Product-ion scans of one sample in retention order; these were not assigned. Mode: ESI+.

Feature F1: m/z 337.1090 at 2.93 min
| m/z | rel. int. |
|---|---|
| 86.1005 | 27 |
| 129.0916 | 19 |
| 134.0782 | 19 |
| 143.1166 | 25 |
| 166.0840 | 37 |
| 218.1960 | 24 |
| 258.0970 | 18 |
| 317.1818 | 29 |
| 335.1557 | 29 |
| 337.1052 | 100 |

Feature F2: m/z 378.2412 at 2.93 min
| m/z | rel. int. |
|---|---|
| 98.9758 | 24 |
| 120.0818 | 61 |
| 166.0878 | 60 |
| 185.1707 | 71 |
| 213.1665 | 100 |
| 219.1426 | 22 |
| 247.1481 | 28 |
| 249.1246 | 80 |
| 261.1591 | 43 |
| 351.1840 | 22 |

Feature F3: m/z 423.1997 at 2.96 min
| m/z | rel. int. |
|---|---|
| 119.0944 | 18 |
| 129.1059 | 22 |
| 162.0791 | 34 |
| 163.0772 | 16 |
| 167.0722 | 100 |
| 194.0867 | 18 |
| 249.1122 | 16 |
| 253.0910 | 18 |
| 356.1519 | 18 |
| 405.1888 | 32 |

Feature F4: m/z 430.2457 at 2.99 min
| m/z | rel. int. |
|---|---|
| 133.0529 | 19 |
| 159.0674 | 11 |
| 201.1343 | 10 |
| 209.0884 | 12 |
| 216.1248 | 62 |
| 263.1455 | 10 |
| 276.0647 | 10 |
| 385.1409 | 15 |
| 419.7146 | 11 |
| 430.2407 | 100 |

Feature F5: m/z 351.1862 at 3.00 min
| m/z | rel. int. |
|---|---|
| 144.0784 | 23 |
| 157.1300 | 17 |
| 159.0929 | 36 |
| 160.0992 | 22 |
| 246.1856 | 19 |
| 268.1101 | 18 |
| 275.1259 | 21 |
| 335.1382 | 90 |
| 349.1613 | 26 |
| 351.1854 | 100 |

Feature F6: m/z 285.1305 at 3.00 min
| m/z | rel. int. |
|---|---|
| 95.0889 | 8 |
| 114.0922 | 13 |
| 171.1400 | 6 |
| 243.2281 | 9 |
| 247.2376 | 7 |
| 261.2541 | 5 |
| 283.1526 | 10 |
| 283.2144 | 15 |
| 283.2672 | 8 |
| 285.1344 | 100 |

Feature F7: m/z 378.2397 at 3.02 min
| m/z | rel. int. |
|---|---|
| 159.0740 | 11 |
| 185.1653 | 58 |
| 211.1156 | 11 |
| 213.1592 | 100 |
| 258.1885 | 11 |
| 261.1607 | 14 |
| 332.1558 | 12 |
| 341.1177 | 16 |
| 361.3215 | 12 |
| 378.2420 | 31 |

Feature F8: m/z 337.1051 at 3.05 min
| m/z | rel. int. |
|---|---|
| 101.0614 | 19 |
| 103.0545 | 15 |
| 123.0784 | 20 |
| 218.1201 | 13 |
| 242.9954 | 12 |
| 270.1115 | 16 |
| 277.1023 | 12 |
| 278.1984 | 16 |
| 335.1878 | 11 |
| 337.1047 | 100 |

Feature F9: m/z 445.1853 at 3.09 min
| m/z | rel. int. |
|---|---|
| 99.0525 | 9 |
| 132.1009 | 10 |
| 188.0742 | 12 |
| 211.0813 | 13 |
| 259.1047 | 11 |
| 278.1689 | 12 |
| 316.1272 | 12 |
| 349.1599 | 9 |
| 443.1831 | 10 |
| 445.1887 | 100 |

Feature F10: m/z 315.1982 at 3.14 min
| m/z | rel. int. |
|---|---|
| 149.0627 | 16 |
| 194.1297 | 23 |
| 194.1531 | 18 |
| 230.1544 | 21 |
| 235.1380 | 17 |
| 237.1597 | 100 |
| 255.1688 | 94 |
| 256.1656 | 17 |
| 257.2772 | 25 |
| 269.0653 | 24 |

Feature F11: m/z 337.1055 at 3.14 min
| m/z | rel. int. |
|---|---|
| 118.0858 | 18 |
| 166.1220 | 13 |
| 192.1045 | 15 |
| 198.1316 | 31 |
| 242.9956 | 14 |
| 314.0731 | 12 |
| 321.1737 | 14 |
| 335.1446 | 11 |
| 335.1784 | 24 |
| 337.1081 | 100 |

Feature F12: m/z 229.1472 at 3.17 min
| m/z | rel. int. |
|---|---|
| 81.0657 | 20 |
| 142.1161 | 22 |
| 147.1184 | 19 |
| 186.1496 | 100 |
| 204.9706 | 13 |
| 211.1001 | 14 |
| 229.1470 | 85 |

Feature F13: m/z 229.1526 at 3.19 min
| m/z | rel. int. |
|---|---|
| 89.0574 | 12 |
| 95.0867 | 11 |
| 137.0994 | 12 |
| 141.1112 | 11 |
| 154.1253 | 18 |
| 186.1489 | 100 |
| 187.1524 | 20 |
| 210.1963 | 12 |
| 211.0506 | 13 |
| 229.1506 | 33 |

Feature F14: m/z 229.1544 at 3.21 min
| m/z | rel. int. |
|---|---|
| 103.0770 | 65 |
| 117.0907 | 44 |
| 153.1291 | 28 |
| 159.0669 | 44 |
| 184.1724 | 45 |
| 186.1477 | 100 |
| 187.1574 | 44 |
| 212.1383 | 40 |
| 227.1659 | 30 |

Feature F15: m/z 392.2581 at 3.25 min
| m/z | rel. int. |
|---|---|
| 86.0948 | 21 |
| 138.0440 | 18 |
| 149.0259 | 20 |
| 173.1401 | 18 |
| 217.0983 | 22 |
| 227.1460 | 16 |
| 233.1641 | 48 |
| 235.1025 | 16 |
| 261.1594 | 100 |
| 262.1573 | 26 |

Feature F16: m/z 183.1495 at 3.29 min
| m/z | rel. int. |
|---|---|
| 98.9665 | 9 |
| 156.1380 | 77 |
| 159.9763 | 22 |
| 160.9698 | 15 |
| 160.9939 | 12 |
| 177.9773 | 12 |
| 183.1507 | 100 |

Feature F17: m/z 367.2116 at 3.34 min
| m/z | rel. int. |
|---|---|
| 86.0980 | 22 |
| 123.0774 | 12 |
| 167.0792 | 11 |
| 186.1284 | 11 |
| 251.1218 | 28 |
| 308.1837 | 10 |
| 325.1642 | 9 |
| 365.1272 | 13 |
| 365.1983 | 30 |
| 367.2102 | 100 |

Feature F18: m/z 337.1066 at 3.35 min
| m/z | rel. int. |
|---|---|
| 163.1138 | 13 |
| 195.1416 | 14 |
| 233.1087 | 15 |
| 253.2251 | 18 |
| 276.0996 | 17 |
| 292.1428 | 14 |
| 335.1076 | 27 |
| 335.1902 | 24 |
| 335.2514 | 11 |
| 337.1035 | 100 |

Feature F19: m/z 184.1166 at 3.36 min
| m/z | rel. int. |
|---|---|
| 125.0978 | 14 |
| 127.0914 | 13 |
| 143.0926 | 12 |
| 156.1312 | 9 |
| 161.1009 | 26 |
| 165.1275 | 6 |
| 167.1063 | 9 |
| 167.1530 | 5 |
| 177.9861 | 12 |
| 184.1143 | 100 |

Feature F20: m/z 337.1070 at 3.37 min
| m/z | rel. int. |
|---|---|
| 133.1006 | 18 |
| 172.9497 | 20 |
| 215.1377 | 17 |
| 267.0598 | 26 |
| 277.1368 | 19 |
| 297.1077 | 18 |
| 318.2015 | 19 |
| 335.1177 | 100 |
| 335.1804 | 27 |
| 337.1075 | 90 |

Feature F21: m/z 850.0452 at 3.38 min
| m/z | rel. int. |
|---|---|
| 247.9414 | 9 |
| 248.9178 | 11 |
| 431.9593 | 8 |
| 543.9541 | 18 |
| 563.9668 | 15 |
| 583.9973 | 7 |
| 675.9942 | 28 |
| 808.0056 | 100 |
| 809.0089 | 33 |
| 850.0516 | 77 |

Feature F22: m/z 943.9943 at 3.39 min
| m/z | rel. int. |
|---|---|
| 177.1174 | 12 |
| 209.1350 | 14 |
| 254.0809 | 12 |
| 262.1035 | 13 |
| 283.0250 | 21 |
| 363.0471 | 14 |
| 740.1926 | 15 |
| 840.4027 | 15 |
| 916.2068 | 14 |
| 944.0012 | 100 |

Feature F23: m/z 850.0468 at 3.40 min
| m/z | rel. int. |
|---|---|
| 245.9363 | 6 |
| 431.9424 | 8 |
| 543.9636 | 8 |
| 559.1125 | 6 |
| 655.9497 | 6 |
| 675.9835 | 10 |
| 676.9698 | 9 |
| 807.9955 | 100 |
| 808.9874 | 19 |
| 850.0388 | 44 |

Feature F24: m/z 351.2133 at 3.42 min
| m/z | rel. int. |
|---|---|
| 169.1365 | 7 |
| 203.1093 | 5 |
| 207.1340 | 5 |
| 219.1011 | 6 |
| 231.0293 | 5 |
| 235.0936 | 8 |
| 276.1997 | 6 |
| 289.1392 | 5 |
| 333.1707 | 8 |
| 351.2126 | 100 |

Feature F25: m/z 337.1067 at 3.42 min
| m/z | rel. int. |
|---|---|
| 184.1005 | 9 |
| 209.0767 | 11 |
| 223.1134 | 9 |
| 265.0717 | 10 |
| 311.1837 | 26 |
| 321.1945 | 9 |
| 331.2281 | 13 |
| 335.1827 | 20 |
| 335.2292 | 9 |
| 337.1075 | 100 |

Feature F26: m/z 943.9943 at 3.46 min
| m/z | rel. int. |
|---|---|
| 136.0725 | 19 |
| 192.0625 | 18 |
| 282.2590 | 21 |
| 286.1382 | 16 |
| 325.1543 | 19 |
| 404.1782 | 17 |
| 592.2213 | 17 |
| 649.0416 | 16 |
| 689.5265 | 23 |
| 943.9880 | 100 |

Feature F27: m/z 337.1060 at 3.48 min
| m/z | rel. int. |
|---|---|
| 117.0648 | 23 |
| 222.0788 | 28 |
| 293.1229 | 21 |
| 313.1861 | 20 |
| 319.1566 | 24 |
| 321.2837 | 21 |
| 330.2038 | 21 |
| 335.1864 | 17 |
| 335.2216 | 19 |
| 337.1100 | 100 |

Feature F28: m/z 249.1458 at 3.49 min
| m/z | rel. int. |
|---|---|
| 107.0869 | 100 |
| 149.0200 | 77 |
| 163.1104 | 88 |
| 187.0670 | 71 |
| 230.1155 | 32 |
| 230.1668 | 62 |

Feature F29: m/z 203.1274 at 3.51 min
| m/z | rel. int. |
|---|---|
| 97.1026 | 21 |
| 139.1138 | 25 |
| 149.0967 | 29 |
| 185.1162 | 29 |
| 203.1296 | 100 |

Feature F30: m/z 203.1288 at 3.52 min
| m/z | rel. int. |
|---|---|
| 139.1166 | 22 |
| 181.0043 | 24 |
| 184.0943 | 34 |
| 185.1186 | 43 |
| 186.9521 | 9 |
| 198.0358 | 19 |
| 203.1295 | 100 |

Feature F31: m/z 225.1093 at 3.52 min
| m/z | rel. int. |
|---|---|
| 112.0454 | 17 |
| 158.9827 | 28 |
| 161.9689 | 6 |
| 163.0801 | 15 |
| 167.1447 | 10 |
| 191.1755 | 15 |
| 207.0752 | 15 |
| 209.1568 | 15 |
| 225.1118 | 100 |

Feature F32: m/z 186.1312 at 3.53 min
| m/z | rel. int. |
|---|---|
| 85.0675 | 20 |
| 97.0657 | 13 |
| 139.1275 | 7 |
| 163.1139 | 100 |
| 181.1208 | 14 |
| 186.1331 | 35 |

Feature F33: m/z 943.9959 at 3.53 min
| m/z | rel. int. |
|---|---|
| 241.0893 | 11 |
| 342.1389 | 12 |
| 386.1259 | 13 |
| 402.9836 | 13 |
| 427.1840 | 12 |
| 513.2115 | 12 |
| 591.2651 | 12 |
| 904.8258 | 11 |
| 940.5103 | 12 |
| 943.9989 | 100 |

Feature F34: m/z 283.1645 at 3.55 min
| m/z | rel. int. |
|---|---|
| 97.0642 | 16 |
| 99.0347 | 17 |
| 129.0645 | 16 |
| 165.1345 | 20 |
| 193.1181 | 16 |
| 223.1294 | 100 |
| 224.1301 | 20 |
| 243.2287 | 43 |
| 251.1650 | 21 |
| 283.1623 | 84 |

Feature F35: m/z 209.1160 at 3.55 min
| m/z | rel. int. |
|---|---|
| 95.0961 | 24 |
| 135.0857 | 24 |
| 143.9957 | 35 |
| 181.0495 | 25 |
| 189.0458 | 24 |
| 191.0255 | 18 |
| 191.1098 | 35 |
| 209.1199 | 100 |

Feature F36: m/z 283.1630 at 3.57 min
| m/z | rel. int. |
|---|---|
| 127.1455 | 18 |
| 192.1818 | 16 |
| 210.1888 | 17 |
| 223.1294 | 100 |
| 224.1390 | 37 |
| 241.0701 | 15 |
| 243.2552 | 21 |
| 265.2453 | 23 |
| 266.2533 | 20 |
| 283.1629 | 60 |

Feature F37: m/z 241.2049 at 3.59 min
| m/z | rel. int. |
|---|---|
| 96.0883 | 42 |
| 123.1157 | 100 |
| 167.0689 | 20 |
| 178.9771 | 20 |
| 203.1387 | 22 |
| 205.1860 | 18 |
| 223.1678 | 24 |
| 223.2092 | 19 |
| 226.0278 | 21 |
| 239.1025 | 23 |

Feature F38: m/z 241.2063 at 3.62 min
| m/z | rel. int. |
|---|---|
| 97.0648 | 13 |
| 111.1225 | 12 |
| 113.0950 | 14 |
| 123.1162 | 60 |
| 205.1989 | 10 |
| 207.1297 | 10 |
| 223.1288 | 9 |
| 223.1710 | 15 |
| 223.2079 | 10 |
| 241.2034 | 100 |

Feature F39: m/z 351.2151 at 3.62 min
| m/z | rel. int. |
|---|---|
| 214.1640 | 18 |
| 244.0276 | 15 |
| 250.0923 | 21 |
| 258.1173 | 14 |
| 313.1960 | 14 |
| 331.1816 | 14 |
| 349.1565 | 14 |
| 349.2024 | 64 |
| 349.3007 | 19 |
| 351.2174 | 100 |

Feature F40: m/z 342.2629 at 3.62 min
| m/z | rel. int. |
|---|---|
| 132.1008 | 26 |
| 200.0739 | 19 |
| 203.1422 | 18 |
| 219.0751 | 16 |
| 221.1586 | 56 |
| 263.1991 | 18 |
| 281.1809 | 29 |
| 281.2310 | 17 |
| 305.0932 | 16 |
| 342.2635 | 100 |

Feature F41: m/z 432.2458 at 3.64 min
| m/z | rel. int. |
|---|---|
| 110.0751 | 16 |
| 123.0795 | 16 |
| 139.1098 | 18 |
| 173.0584 | 15 |
| 234.1329 | 15 |
| 293.2104 | 100 |
| 311.2230 | 16 |
| 396.2175 | 15 |
| 398.2359 | 21 |
| 430.3364 | 17 |

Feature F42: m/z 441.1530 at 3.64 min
| m/z | rel. int. |
|---|---|
| 86.0955 | 16 |
| 89.0622 | 17 |
| 111.0813 | 15 |
| 207.0760 | 15 |
| 229.1639 | 14 |
| 309.2087 | 15 |
| 359.2522 | 20 |
| 363.2695 | 18 |
| 393.2142 | 15 |
| 441.1571 | 100 |

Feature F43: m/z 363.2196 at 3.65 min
| m/z | rel. int. |
|---|---|
| 121.0643 | 38 |
| 121.0981 | 26 |
| 166.1215 | 20 |
| 199.0603 | 20 |
| 249.1371 | 21 |
| 277.1114 | 29 |
| 301.1717 | 43 |
| 361.1521 | 27 |
| 361.2135 | 61 |
| 363.2246 | 100 |

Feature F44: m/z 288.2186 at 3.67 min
| m/z | rel. int. |
|---|---|
| 85.0336 | 6 |
| 149.0950 | 6 |
| 227.1363 | 7 |
| 229.1470 | 19 |
| 251.2461 | 5 |
| 253.2384 | 4 |
| 271.1777 | 4 |
| 271.2331 | 6 |
| 277.0655 | 4 |
| 288.2193 | 100 |

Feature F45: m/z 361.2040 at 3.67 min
| m/z | rel. int. |
|---|---|
| 111.0786 | 14 |
| 122.0261 | 12 |
| 145.0981 | 15 |
| 163.1141 | 20 |
| 167.0688 | 19 |
| 239.0971 | 13 |
| 257.1519 | 20 |
| 295.1794 | 14 |
| 301.1816 | 24 |
| 361.2014 | 100 |

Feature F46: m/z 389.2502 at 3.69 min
| m/z | rel. int. |
|---|---|
| 99.0807 | 9 |
| 153.0829 | 10 |
| 178.0601 | 9 |
| 180.0891 | 9 |
| 235.1202 | 12 |
| 293.1643 | 8 |
| 341.1572 | 9 |
| 363.1709 | 10 |
| 371.2031 | 9 |
| 389.2502 | 100 |

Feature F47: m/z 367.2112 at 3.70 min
| m/z | rel. int. |
|---|---|
| 99.0857 | 28 |
| 175.1368 | 28 |
| 191.0776 | 26 |
| 194.1479 | 28 |
| 225.1120 | 33 |
| 249.1116 | 23 |
| 305.2213 | 23 |
| 317.1975 | 32 |
| 365.1895 | 67 |
| 367.2145 | 100 |

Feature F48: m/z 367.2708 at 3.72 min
| m/z | rel. int. |
|---|---|
| 117.0970 | 80 |
| 175.1313 | 50 |
| 177.1397 | 45 |
| 184.1061 | 45 |
| 233.1730 | 100 |
| 257.2193 | 43 |
| 265.1201 | 46 |
| 323.1937 | 43 |
| 365.1962 | 58 |
| 365.2263 | 65 |

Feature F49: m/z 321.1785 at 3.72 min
| m/z | rel. int. |
|---|---|
| 168.1015 | 10 |
| 183.1201 | 10 |
| 190.1633 | 11 |
| 259.0723 | 7 |
| 261.1465 | 100 |
| 280.2232 | 11 |
| 317.2067 | 10 |
| 319.1156 | 12 |
| 319.1919 | 11 |
| 321.1809 | 51 |

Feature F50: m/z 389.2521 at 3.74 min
| m/z | rel. int. |
|---|---|
| 86.0970 | 6 |
| 163.0757 | 7 |
| 180.0856 | 6 |
| 221.1881 | 6 |
| 227.1493 | 6 |
| 289.0984 | 7 |
| 303.2510 | 7 |
| 387.1349 | 7 |
| 387.2427 | 6 |
| 389.2523 | 100 |

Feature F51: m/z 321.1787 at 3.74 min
| m/z | rel. int. |
|---|---|
| 117.0573 | 11 |
| 176.0637 | 14 |
| 176.1264 | 17 |
| 215.1393 | 16 |
| 261.1505 | 100 |
| 262.1501 | 13 |
| 263.1550 | 15 |
| 304.1773 | 12 |
| 304.2330 | 16 |
| 321.1802 | 56 |

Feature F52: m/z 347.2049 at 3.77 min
| m/z | rel. int. |
|---|---|
| 96.0792 | 19 |
| 111.0821 | 20 |
| 184.1066 | 18 |
| 189.0081 | 18 |
| 211.1759 | 18 |
| 285.1718 | 22 |
| 287.1764 | 47 |
| 288.1743 | 21 |
| 303.1896 | 18 |
| 347.2086 | 100 |

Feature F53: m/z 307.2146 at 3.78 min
| m/z | rel. int. |
|---|---|
| 187.1514 | 29 |
| 204.1744 | 31 |
| 245.1390 | 22 |
| 247.1797 | 100 |
| 249.1853 | 21 |
| 264.2056 | 37 |
| 273.1880 | 27 |
| 291.2017 | 22 |
| 305.1534 | 22 |
| 305.1851 | 28 |

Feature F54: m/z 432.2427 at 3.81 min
| m/z | rel. int. |
|---|---|
| 217.0492 | 4 |
| 240.1053 | 7 |
| 268.0975 | 6 |
| 286.1177 | 6 |
| 293.2133 | 9 |
| 311.2230 | 6 |
| 314.1458 | 5 |
| 414.2296 | 11 |
| 430.2457 | 5 |
| 432.2421 | 100 |

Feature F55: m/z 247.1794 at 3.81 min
| m/z | rel. int. |
|---|---|
| 111.0918 | 18 |
| 124.0872 | 12 |
| 125.0898 | 16 |
| 173.1292 | 33 |
| 204.1767 | 79 |
| 207.0652 | 20 |
| 237.0740 | 26 |
| 240.9765 | 19 |
| 245.2326 | 21 |
| 247.1763 | 100 |

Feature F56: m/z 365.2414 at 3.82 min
| m/z | rel. int. |
|---|---|
| 145.0392 | 27 |
| 158.0481 | 28 |
| 173.0838 | 38 |
| 195.0997 | 42 |
| 258.0736 | 26 |
| 303.1967 | 44 |
| 304.1946 | 100 |
| 305.2141 | 38 |
| 346.2221 | 33 |
| 365.2365 | 52 |

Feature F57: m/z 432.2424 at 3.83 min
| m/z | rel. int. |
|---|---|
| 85.0383 | 21 |
| 117.0612 | 26 |
| 133.1020 | 29 |
| 153.0522 | 23 |
| 177.1130 | 25 |
| 207.1278 | 27 |
| 240.1324 | 21 |
| 276.1269 | 39 |
| 414.2321 | 30 |
| 432.2419 | 100 |

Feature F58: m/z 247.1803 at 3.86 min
| m/z | rel. int. |
|---|---|
| 111.0978 | 21 |
| 115.0806 | 24 |
| 153.1273 | 13 |
| 161.1328 | 12 |
| 178.1615 | 43 |
| 247.1766 | 100 |

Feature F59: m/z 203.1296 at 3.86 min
| m/z | rel. int. |
|---|---|
| 95.0870 | 12 |
| 97.9936 | 9 |
| 125.0935 | 8 |
| 129.0924 | 8 |
| 157.0934 | 10 |
| 171.1011 | 10 |
| 178.9831 | 11 |
| 186.1048 | 9 |
| 189.1141 | 7 |
| 203.1272 | 100 |

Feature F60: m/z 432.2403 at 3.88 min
| m/z | rel. int. |
|---|---|
| 240.1074 | 26 |
| 258.1190 | 10 |
| 286.1077 | 7 |
| 304.1206 | 21 |
| 305.1264 | 7 |
| 311.2253 | 8 |
| 396.2279 | 7 |
| 414.2305 | 27 |
| 415.2379 | 7 |
| 432.2393 | 100 |

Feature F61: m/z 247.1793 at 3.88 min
| m/z | rel. int. |
|---|---|
| 119.0745 | 22 |
| 120.0768 | 38 |
| 161.1243 | 23 |
| 187.1472 | 16 |
| 213.1207 | 16 |
| 247.1792 | 100 |

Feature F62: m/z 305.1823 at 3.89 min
| m/z | rel. int. |
|---|---|
| 104.0601 | 11 |
| 120.0780 | 13 |
| 164.0728 | 13 |
| 215.1446 | 11 |
| 245.1512 | 100 |
| 246.1588 | 48 |
| 247.1706 | 10 |
| 287.1597 | 10 |
| 289.1502 | 11 |
| 301.9951 | 9 |

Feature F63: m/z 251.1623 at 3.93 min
| m/z | rel. int. |
|---|---|
| 175.1026 | 18 |
| 187.1359 | 14 |
| 191.1055 | 12 |
| 207.0371 | 14 |
| 209.9965 | 14 |
| 234.1088 | 18 |
| 235.2044 | 5 |
| 247.0282 | 5 |
| 251.1584 | 100 |

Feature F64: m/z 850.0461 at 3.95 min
| m/z | rel. int. |
|---|---|
| 227.9240 | 6 |
| 236.0708 | 5 |
| 241.0439 | 5 |
| 246.9158 | 6 |
| 339.9413 | 5 |
| 675.9661 | 10 |
| 675.9997 | 11 |
| 807.9990 | 100 |
| 808.9979 | 12 |
| 850.0527 | 44 |

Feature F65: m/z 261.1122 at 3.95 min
| m/z | rel. int. |
|---|---|
| 165.1247 | 100 |
| 171.1171 | 68 |
| 175.1196 | 74 |
| 183.1789 | 64 |
| 217.0794 | 64 |
| 219.1402 | 58 |
| 219.1873 | 56 |
| 225.1575 | 67 |
| 245.1604 | 56 |
| 246.1429 | 49 |

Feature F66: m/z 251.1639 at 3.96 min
| m/z | rel. int. |
|---|---|
| 139.1409 | 80 |
| 181.1576 | 64 |
| 211.2005 | 84 |
| 232.1224 | 100 |
| 246.1102 | 49 |

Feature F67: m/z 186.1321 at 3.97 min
| m/z | rel. int. |
|---|---|
| 75.0230 | 15 |
| 143.9583 | 18 |
| 145.9295 | 12 |
| 146.1111 | 20 |
| 163.1140 | 100 |
| 163.9666 | 7 |
| 164.1130 | 33 |
| 165.1154 | 15 |
| 181.0903 | 17 |
| 181.1257 | 42 |

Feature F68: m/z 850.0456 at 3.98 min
| m/z | rel. int. |
|---|---|
| 167.0727 | 8 |
| 236.9629 | 9 |
| 245.9381 | 8 |
| 359.9449 | 9 |
| 431.9473 | 7 |
| 675.9946 | 13 |
| 693.9931 | 9 |
| 808.0061 | 100 |
| 809.0026 | 13 |
| 850.0510 | 32 |

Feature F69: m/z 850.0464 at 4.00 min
| m/z | rel. int. |
|---|---|
| 156.0925 | 9 |
| 239.1624 | 7 |
| 337.2532 | 7 |
| 431.9518 | 11 |
| 523.9637 | 8 |
| 563.9669 | 13 |
| 675.9764 | 16 |
| 808.0139 | 100 |
| 809.0183 | 15 |
| 810.0059 | 7 |

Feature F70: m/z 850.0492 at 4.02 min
| m/z | rel. int. |
|---|---|
| 287.1013 | 4 |
| 391.9561 | 4 |
| 431.9438 | 8 |
| 543.9647 | 8 |
| 553.2228 | 4 |
| 655.9820 | 5 |
| 675.9767 | 18 |
| 808.0017 | 100 |
| 809.0112 | 8 |
| 850.0521 | 24 |

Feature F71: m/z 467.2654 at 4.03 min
| m/z | rel. int. |
|---|---|
| 81.0710 | 13 |
| 137.0681 | 16 |
| 173.0858 | 17 |
| 198.1870 | 11 |
| 204.0682 | 10 |
| 300.1452 | 13 |
| 449.2599 | 14 |
| 450.2747 | 14 |
| 465.2402 | 18 |
| 467.2708 | 100 |

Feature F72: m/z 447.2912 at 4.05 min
| m/z | rel. int. |
|---|---|
| 86.0972 | 6 |
| 167.0682 | 6 |
| 246.1433 | 6 |
| 261.1043 | 6 |
| 298.1964 | 6 |
| 312.1983 | 7 |
| 409.2688 | 5 |
| 431.2423 | 6 |
| 445.2753 | 5 |
| 447.2950 | 100 |

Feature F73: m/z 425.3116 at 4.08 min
| m/z | rel. int. |
|---|---|
| 117.0922 | 100 |
| 118.0961 | 20 |
| 151.0949 | 15 |
| 175.1332 | 88 |
| 187.1439 | 14 |
| 233.1769 | 28 |
| 255.1372 | 16 |
| 407.2497 | 27 |
| 423.2248 | 16 |
| 425.3175 | 55 |

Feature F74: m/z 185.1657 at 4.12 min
| m/z | rel. int. |
|---|---|
| 142.1600 | 100 |
| 163.1107 | 5 |
| 163.1260 | 12 |
| 169.1195 | 19 |
| 185.1670 | 61 |

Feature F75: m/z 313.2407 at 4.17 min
| m/z | rel. int. |
|---|---|
| 127.1195 | 31 |
| 165.1249 | 42 |
| 173.1170 | 48 |
| 177.1230 | 38 |
| 189.1100 | 47 |
| 195.1374 | 72 |
| 217.1636 | 26 |
| 277.2104 | 61 |
| 295.2268 | 100 |
| 313.2440 | 53 |

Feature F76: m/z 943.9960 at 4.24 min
| m/z | rel. int. |
|---|---|
| 182.0555 | 12 |
| 203.1023 | 13 |
| 236.9865 | 15 |
| 279.1193 | 14 |
| 282.1167 | 13 |
| 356.1300 | 17 |
| 456.1903 | 12 |
| 481.3488 | 13 |
| 890.4622 | 12 |
| 943.9927 | 100 |

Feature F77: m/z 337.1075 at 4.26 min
| m/z | rel. int. |
|---|---|
| 149.0601 | 37 |
| 151.1072 | 38 |
| 156.0788 | 100 |
| 207.1419 | 41 |
| 215.1461 | 36 |
| 245.1925 | 54 |
| 257.1521 | 41 |
| 275.1593 | 38 |
| 277.1787 | 76 |
| 299.1756 | 44 |

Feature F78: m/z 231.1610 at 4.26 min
| m/z | rel. int. |
|---|---|
| 130.1245 | 27 |
| 139.0493 | 24 |
| 147.1152 | 17 |
| 173.1311 | 15 |
| 174.1118 | 32 |
| 191.0244 | 24 |
| 231.1614 | 100 |

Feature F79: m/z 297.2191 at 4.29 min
| m/z | rel. int. |
|---|---|
| 201.1629 | 36 |
| 236.2027 | 20 |
| 237.1988 | 21 |
| 239.1292 | 31 |
| 254.2110 | 100 |
| 257.1165 | 17 |
| 257.2430 | 57 |
| 281.2437 | 17 |
| 295.1464 | 23 |
| 297.2200 | 35 |

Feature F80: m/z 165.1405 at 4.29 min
| m/z | rel. int. |
|---|---|
| 95.0852 | 18 |
| 96.0813 | 20 |
| 138.1300 | 100 |
| 165.1406 | 62 |

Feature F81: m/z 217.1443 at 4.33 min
| m/z | rel. int. |
|---|---|
| 93.0716 | 11 |
| 97.1001 | 12 |
| 125.0979 | 25 |
| 155.0692 | 10 |
| 183.1018 | 10 |
| 189.1252 | 9 |
| 199.1272 | 12 |
| 199.9340 | 2 |
| 203.1335 | 9 |
| 217.1453 | 100 |

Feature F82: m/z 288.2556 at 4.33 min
| m/z | rel. int. |
|---|---|
| 107.0740 | 42 |
| 135.1225 | 48 |
| 147.1281 | 30 |
| 166.0454 | 24 |
| 173.1334 | 62 |
| 174.1362 | 29 |
| 207.1184 | 42 |
| 229.1967 | 100 |
| 235.1714 | 32 |
| 252.2374 | 78 |

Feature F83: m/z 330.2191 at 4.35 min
| m/z | rel. int. |
|---|---|
| 181.1256 | 8 |
| 182.0907 | 16 |
| 185.1019 | 9 |
| 203.1097 | 10 |
| 219.1789 | 9 |
| 267.1974 | 7 |
| 284.2219 | 10 |
| 286.2231 | 8 |
| 288.2277 | 7 |
| 330.2199 | 100 |

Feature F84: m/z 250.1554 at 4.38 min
| m/z | rel. int. |
|---|---|
| 85.0818 | 4 |
| 124.9881 | 9 |
| 147.0495 | 11 |
| 177.1441 | 16 |
| 178.1426 | 15 |
| 182.0903 | 9 |
| 204.1438 | 25 |
| 215.1951 | 12 |
| 250.1552 | 100 |

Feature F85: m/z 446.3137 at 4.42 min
| m/z | rel. int. |
|---|---|
| 95.0850 | 4 |
| 110.0739 | 9 |
| 156.0784 | 100 |
| 157.0789 | 18 |
| 197.1289 | 4 |
| 302.1816 | 5 |
| 310.1626 | 5 |
| 389.2104 | 6 |
| 429.2208 | 4 |
| 446.3090 | 4 |

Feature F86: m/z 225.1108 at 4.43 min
| m/z | rel. int. |
|---|---|
| 96.0893 | 23 |
| 109.1069 | 27 |
| 110.0758 | 35 |
| 111.0735 | 21 |
| 118.0583 | 34 |
| 156.0755 | 27 |
| 191.1770 | 17 |
| 208.1717 | 15 |
| 209.1899 | 21 |
| 225.1069 | 100 |

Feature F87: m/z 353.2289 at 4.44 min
| m/z | rel. int. |
|---|---|
| 197.0783 | 15 |
| 275.1049 | 23 |
| 292.2587 | 27 |
| 294.2514 | 20 |
| 303.2007 | 17 |
| 329.1567 | 25 |
| 334.1755 | 17 |
| 351.2272 | 70 |
| 351.2834 | 59 |
| 353.2264 | 100 |

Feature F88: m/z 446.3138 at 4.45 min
| m/z | rel. int. |
|---|---|
| 93.0746 | 29 |
| 156.0761 | 100 |
| 161.0322 | 27 |
| 191.0416 | 25 |
| 216.1242 | 22 |
| 256.2283 | 20 |
| 387.2249 | 25 |
| 387.2465 | 22 |
| 388.2139 | 21 |
| 427.2695 | 20 |

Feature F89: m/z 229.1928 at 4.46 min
| m/z | rel. int. |
|---|---|
| 102.0949 | 19 |
| 109.0989 | 17 |
| 111.0781 | 20 |
| 121.0970 | 16 |
| 145.1299 | 14 |
| 229.1945 | 100 |

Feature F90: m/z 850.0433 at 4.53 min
| m/z | rel. int. |
|---|---|
| 217.0813 | 5 |
| 246.9203 | 5 |
| 248.9161 | 5 |
| 261.0330 | 6 |
| 268.0027 | 5 |
| 360.1027 | 4 |
| 635.3004 | 8 |
| 675.9941 | 10 |
| 808.0012 | 100 |
| 808.9941 | 11 |

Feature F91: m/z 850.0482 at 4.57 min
| m/z | rel. int. |
|---|---|
| 227.0049 | 6 |
| 324.2542 | 6 |
| 339.9383 | 5 |
| 340.9475 | 5 |
| 515.2515 | 5 |
| 655.9814 | 6 |
| 675.9742 | 8 |
| 808.0022 | 100 |
| 809.0082 | 29 |
| 850.0545 | 36 |

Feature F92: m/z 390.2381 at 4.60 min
| m/z | rel. int. |
|---|---|
| 149.0232 | 4 |
| 173.1319 | 4 |
| 192.1825 | 4 |
| 311.2032 | 4 |
| 324.1330 | 4 |
| 329.1753 | 4 |
| 344.2364 | 21 |
| 345.2397 | 13 |
| 356.9143 | 4 |
| 390.2385 | 100 |

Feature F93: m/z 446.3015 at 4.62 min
| m/z | rel. int. |
|---|---|
| 93.0732 | 6 |
| 185.1141 | 6 |
| 197.1191 | 6 |
| 228.0881 | 6 |
| 235.1321 | 6 |
| 240.2336 | 8 |
| 400.3016 | 20 |
| 401.3173 | 6 |
| 444.2444 | 6 |
| 446.3020 | 100 |

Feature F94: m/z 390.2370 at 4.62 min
| m/z | rel. int. |
|---|---|
| 110.0977 | 8 |
| 155.0577 | 11 |
| 160.1205 | 12 |
| 211.1390 | 9 |
| 269.2296 | 9 |
| 311.2278 | 12 |
| 344.2327 | 33 |
| 346.1464 | 8 |
| 388.2980 | 11 |
| 390.2387 | 100 |

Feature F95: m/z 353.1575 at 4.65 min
| m/z | rel. int. |
|---|---|
| 111.0803 | 14 |
| 152.0607 | 6 |
| 189.1087 | 6 |
| 203.1882 | 8 |
| 309.2386 | 8 |
| 312.2608 | 8 |
| 329.1971 | 7 |
| 351.2144 | 23 |
| 351.3087 | 7 |
| 353.1569 | 100 |

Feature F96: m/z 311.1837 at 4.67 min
| m/z | rel. int. |
|---|---|
| 101.0653 | 9 |
| 155.0867 | 8 |
| 189.1138 | 11 |
| 230.1485 | 10 |
| 247.1672 | 9 |
| 293.2312 | 8 |
| 295.1856 | 8 |
| 309.1965 | 9 |
| 309.2374 | 13 |
| 311.1833 | 100 |

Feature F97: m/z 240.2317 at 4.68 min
| m/z | rel. int. |
|---|---|
| 124.1190 | 11 |
| 203.0506 | 13 |
| 240.2279 | 100 |

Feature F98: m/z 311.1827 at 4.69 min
| m/z | rel. int. |
|---|---|
| 95.0838 | 26 |
| 97.0898 | 23 |
| 99.0445 | 43 |
| 147.1175 | 19 |
| 165.0721 | 18 |
| 253.1832 | 19 |
| 267.2360 | 22 |
| 269.2463 | 22 |
| 293.1826 | 39 |
| 311.1820 | 100 |

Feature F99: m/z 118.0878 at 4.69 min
| m/z | rel. int. |
|---|---|
| 76.0429 | 18 |
| 118.0884 | 100 |

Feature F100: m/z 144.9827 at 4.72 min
| m/z | rel. int. |
|---|---|
| 103.9625 | 20 |
| 109.1051 | 21 |
| 121.9642 | 100 |
| 123.9687 | 14 |
| 131.9622 | 20 |
| 144.9813 | 96 |

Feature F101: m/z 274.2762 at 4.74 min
| m/z | rel. int. |
|---|---|
| 107.0816 | 78 |
| 108.0955 | 73 |
| 111.1148 | 39 |
| 135.1172 | 100 |
| 151.1085 | 87 |
| 227.1837 | 96 |
| 258.1494 | 97 |

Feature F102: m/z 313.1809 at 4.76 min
| m/z | rel. int. |
|---|---|
| 85.1026 | 16 |
| 235.2077 | 8 |
| 253.2435 | 9 |
| 255.2102 | 11 |
| 270.2490 | 9 |
| 295.2412 | 5 |
| 297.2435 | 7 |
| 298.1721 | 10 |
| 311.2232 | 13 |
| 313.1826 | 100 |

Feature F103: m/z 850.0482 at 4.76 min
| m/z | rel. int. |
|---|---|
| 266.9261 | 5 |
| 290.2662 | 7 |
| 299.9294 | 5 |
| 319.9451 | 10 |
| 411.9320 | 7 |
| 563.9651 | 8 |
| 675.9933 | 13 |
| 807.9997 | 100 |
| 809.0093 | 35 |
| 850.0444 | 40 |

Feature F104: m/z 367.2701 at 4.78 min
| m/z | rel. int. |
|---|---|
| 201.1666 | 18 |
| 229.1963 | 100 |
| 230.1971 | 21 |
| 246.2243 | 46 |
| 264.2397 | 21 |
| 265.2415 | 17 |
| 289.2282 | 31 |
| 307.2437 | 32 |
| 348.2656 | 17 |
| 365.2365 | 19 |

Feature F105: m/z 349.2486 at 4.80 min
| m/z | rel. int. |
|---|---|
| 147.1128 | 33 |
| 161.1365 | 23 |
| 165.0879 | 22 |
| 175.1508 | 42 |
| 179.1041 | 31 |
| 289.2148 | 48 |
| 290.2142 | 48 |
| 303.1795 | 22 |
| 347.1862 | 28 |
| 349.2480 | 100 |

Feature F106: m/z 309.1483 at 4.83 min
| m/z | rel. int. |
|---|---|
| 110.0665 | 32 |
| 151.1212 | 25 |
| 203.1302 | 37 |
| 231.1660 | 26 |
| 249.1844 | 25 |
| 277.1282 | 31 |
| 277.2244 | 40 |
| 291.1901 | 41 |
| 307.1882 | 34 |
| 309.1510 | 100 |

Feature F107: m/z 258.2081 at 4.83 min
| m/z | rel. int. |
|---|---|
| 97.0682 | 11 |
| 103.0783 | 14 |
| 107.0872 | 14 |
| 153.0919 | 15 |
| 163.1572 | 10 |
| 181.1562 | 14 |
| 181.1827 | 15 |
| 226.1815 | 100 |
| 227.1878 | 46 |
| 258.2099 | 72 |

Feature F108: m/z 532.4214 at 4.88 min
| m/z | rel. int. |
|---|---|
| 157.0584 | 18 |
| 173.0593 | 18 |
| 250.2557 | 38 |
| 265.1571 | 17 |
| 280.2649 | 60 |
| 285.0363 | 16 |
| 298.2720 | 32 |
| 316.2797 | 100 |
| 317.2951 | 62 |
| 489.3524 | 19 |

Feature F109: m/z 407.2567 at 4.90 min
| m/z | rel. int. |
|---|---|
| 93.0483 | 7 |
| 121.0441 | 5 |
| 161.0933 | 6 |
| 189.1157 | 5 |
| 236.1351 | 5 |
| 288.2014 | 5 |
| 343.2503 | 5 |
| 389.2420 | 22 |
| 390.2529 | 8 |
| 407.2611 | 100 |

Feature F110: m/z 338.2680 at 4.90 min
| m/z | rel. int. |
|---|---|
| 99.0447 | 25 |
| 105.0742 | 23 |
| 167.1092 | 25 |
| 195.0947 | 27 |
| 265.1451 | 34 |
| 279.1989 | 27 |
| 301.1902 | 22 |
| 336.1715 | 24 |
| 336.2112 | 20 |
| 338.2706 | 100 |

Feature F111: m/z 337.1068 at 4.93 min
| m/z | rel. int. |
|---|---|
| 131.0840 | 18 |
| 175.1208 | 16 |
| 207.1046 | 14 |
| 251.2092 | 19 |
| 277.1484 | 20 |
| 279.1244 | 20 |
| 319.2076 | 35 |
| 320.2068 | 19 |
| 335.2142 | 53 |
| 337.1075 | 100 |

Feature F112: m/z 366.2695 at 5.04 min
| m/z | rel. int. |
|---|---|
| 109.1008 | 3 |
| 110.0730 | 6 |
| 156.0770 | 12 |
| 170.0803 | 3 |
| 210.1129 | 4 |
| 212.1286 | 2 |
| 224.1332 | 3 |
| 348.2535 | 35 |
| 349.2601 | 13 |
| 366.2700 | 100 |

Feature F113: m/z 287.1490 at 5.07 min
| m/z | rel. int. |
|---|---|
| 96.0910 | 13 |
| 99.0836 | 12 |
| 171.0500 | 13 |
| 189.1603 | 13 |
| 201.0546 | 100 |
| 212.1627 | 16 |
| 229.0957 | 12 |
| 238.2499 | 14 |
| 240.2326 | 15 |
| 268.2542 | 12 |

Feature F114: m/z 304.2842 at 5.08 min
| m/z | rel. int. |
|---|---|
| 173.1227 | 2 |
| 235.2153 | 2 |
| 239.2572 | 2 |
| 256.2678 | 2 |
| 256.2830 | 2 |
| 268.2675 | 12 |
| 283.1753 | 2 |
| 286.2779 | 7 |
| 287.2118 | 7 |
| 304.2871 | 100 |

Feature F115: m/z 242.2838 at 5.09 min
| m/z | rel. int. |
|---|---|
| 98.0721 | 14 |
| 149.1348 | 9 |
| 167.1485 | 17 |
| 177.1692 | 9 |
| 195.1308 | 15 |
| 205.1964 | 18 |
| 221.1058 | 15 |
| 223.1985 | 16 |
| 242.2865 | 100 |

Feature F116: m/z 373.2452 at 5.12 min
| m/z | rel. int. |
|---|---|
| 254.2498 | 28 |
| 255.2563 | 28 |
| 313.2145 | 100 |
| 314.2189 | 35 |
| 336.2986 | 10 |
| 355.2533 | 10 |
| 355.2770 | 10 |
| 356.2640 | 16 |
| 371.2763 | 9 |
| 373.2485 | 35 |

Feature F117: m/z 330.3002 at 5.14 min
| m/z | rel. int. |
|---|---|
| 84.0821 | 12 |
| 211.2065 | 21 |
| 228.2368 | 13 |
| 262.2591 | 14 |
| 264.2763 | 15 |
| 292.2687 | 23 |
| 294.2798 | 100 |
| 295.2863 | 32 |
| 312.2968 | 55 |
| 330.3043 | 68 |

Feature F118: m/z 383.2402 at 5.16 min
| m/z | rel. int. |
|---|---|
| 95.0896 | 4 |
| 110.0612 | 4 |
| 175.1200 | 3 |
| 209.2015 | 4 |
| 241.1110 | 3 |
| 366.1362 | 4 |
| 367.2523 | 6 |
| 368.2924 | 4 |
| 381.2646 | 32 |
| 383.2375 | 100 |

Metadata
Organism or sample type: Homo sapiens
Instrument: maXis
Preparation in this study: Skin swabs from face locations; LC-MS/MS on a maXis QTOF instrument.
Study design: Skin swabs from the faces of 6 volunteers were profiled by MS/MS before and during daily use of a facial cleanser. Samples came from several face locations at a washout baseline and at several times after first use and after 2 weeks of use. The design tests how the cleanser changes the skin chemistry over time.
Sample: treatment: Colgate facial cleanser; material: facial skin swab; time: day 14, 0 hours after use
Study: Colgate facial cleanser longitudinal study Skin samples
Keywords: Facial cleanser, skin, temporal
Accession: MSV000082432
